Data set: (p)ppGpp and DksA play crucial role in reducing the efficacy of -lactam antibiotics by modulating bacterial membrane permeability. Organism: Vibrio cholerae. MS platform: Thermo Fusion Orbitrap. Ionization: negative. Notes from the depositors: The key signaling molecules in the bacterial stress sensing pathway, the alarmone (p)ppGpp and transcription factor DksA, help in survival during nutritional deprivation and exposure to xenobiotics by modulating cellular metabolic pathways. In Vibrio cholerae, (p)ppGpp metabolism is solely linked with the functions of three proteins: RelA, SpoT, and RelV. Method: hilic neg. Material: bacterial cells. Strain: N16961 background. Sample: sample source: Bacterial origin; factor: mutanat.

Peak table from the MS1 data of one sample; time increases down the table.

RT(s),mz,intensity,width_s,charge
134,781.0096,1.2e4,23,-
134,439.4835,1.1e4,18,-
134,252.9736,1.1e4,18,-
134,693.6691,1.0e4,25,-
134,833.3469,8.8e3,14,-
134,595.4981,8.3e3,18,-
134,920.0067,7.7e3,12,-
136,500.3222,4.2e4,28,-
136,783.0064,3.8e4,27,1
136,489.4913,3.4e4,21,-
136,767.3353,3.0e4,28,-
136,785.6692,2.9e4,23,-
136,436.4879,2.6e4,27,-
136,382.4863,2.3e4,27,-
136,890.5107,2.3e4,23,1
136,729.3378,2.2e4,28,-
136,491.4883,2.0e4,25,-
136,518.6555,1.7e4,25,-
136,950.7435,1.6e4,32,-
136,675.0029,1.6e4,34,-
136,701.6438,1.6e4,39,-
136,550.6627,1.6e4,30,-
136,836.2597,1.6e4,25,-
136,943.3474,1.5e4,30,-
136,643.6612,1.4e4,25,-
136,834.5117,1.4e4,21,-
136,749.0019,1.3e4,27,-
136,842.2403,1.3e4,43,2
136,986.3247,1.2e4,39,-
136,549.9968,1.2e4,30,-
136,505.9671,1.2e4,12,-
136,943.2645,1.2e4,25,2
136,946.7583,1.1e4,18,-
136,821.6704,1.0e4,7,-
136,424.2472,1.0e4,14,-
136,850.7581,9.5e3,25,2
136,961.6821,9.2e3,11,-
138,96.9874,4.3e4,25,-
138,480.6573,4.2e4,23,-
138,355.9845,4.0e4,23,-
138,676.9998,3.9e4,28,-
138,730.0032,3.7e4,25,-
138,784.3377,3.6e4,27,-
138,677.6654,3.5e4,30,-
138,766.0044,3.3e4,28,-
138,834.0129,3.0e4,21,-
138,874.6736,2.9e4,25,-
138,678.3309,2.8e4,32,-
138,730.6688,2.7e4,23,-
138,357.9816,2.6e4,20,-
138,802.6710,2.4e4,28,-
138,640.9988,2.4e4,21,-
138,199.9702,2.4e4,23,-
138,800.6740,2.4e4,25,-
138,801.3397,2.3e4,27,-
138,657.3350,2.3e4,27,-
138,925.6801,2.3e4,20,-
138,842.0017,2.3e4,28,-
138,927.6769,2.1e4,25,-
138,299.9857,2.1e4,27,-
138,843.2388,2.1e4,39,-
138,446.6533,2.1e4,28,-
138,479.3261,2.0e4,28,-
138,464.3209,2.0e4,30,-
138,463.6552,2.0e4,23,-
138,275.4812,2.0e4,21,-
138,804.0020,1.9e4,21,-
138,820.3393,1.8e4,25,-
138,984.0083,1.8e4,23,-
138,276.4796,1.7e4,28,-
138,642.9957,1.6e4,28,-
138,443.9905,1.6e4,21,-
138,876.7604,1.6e4,23,2
138,605.6630,1.6e4,28,-
138,110.9167,1.6e4,28,-
138,987.6562,1.5e4,30,-
138,817.6760,1.4e4,20,-
138,979.0163,1.4e4,14,-
138,304.9784,1.4e4,27,-
138,929.0080,1.3e4,27,-
138,568.9963,1.3e4,25,-
138,458.9957,1.2e4,27,-
138,385.4818,1.2e4,21,-
138,622.6643,9.2e3,12,-
138,941.0170,9.1e3,23,2
138,666.9743,8.9e3,11,-
138,319.2412,7.8e3,12,-
138,429.6515,7.1e3,11,-
140,979.3487,4.7e4,30,1
140,835.5105,4.7e4,21,-
140,460.9926,4.5e4,28,-
140,411.9833,4.3e4,28,-
140,697.3303,4.3e4,25,-
140,785.0033,4.2e4,28,-
140,659.3319,4.1e4,30,-
140,978.6829,3.9e4,28,-
140,692.6704,3.7e4,20,-
140,766.6699,3.7e4,27,-
140,658.6664,3.6e4,30,-
140,500.9879,3.4e4,25,-
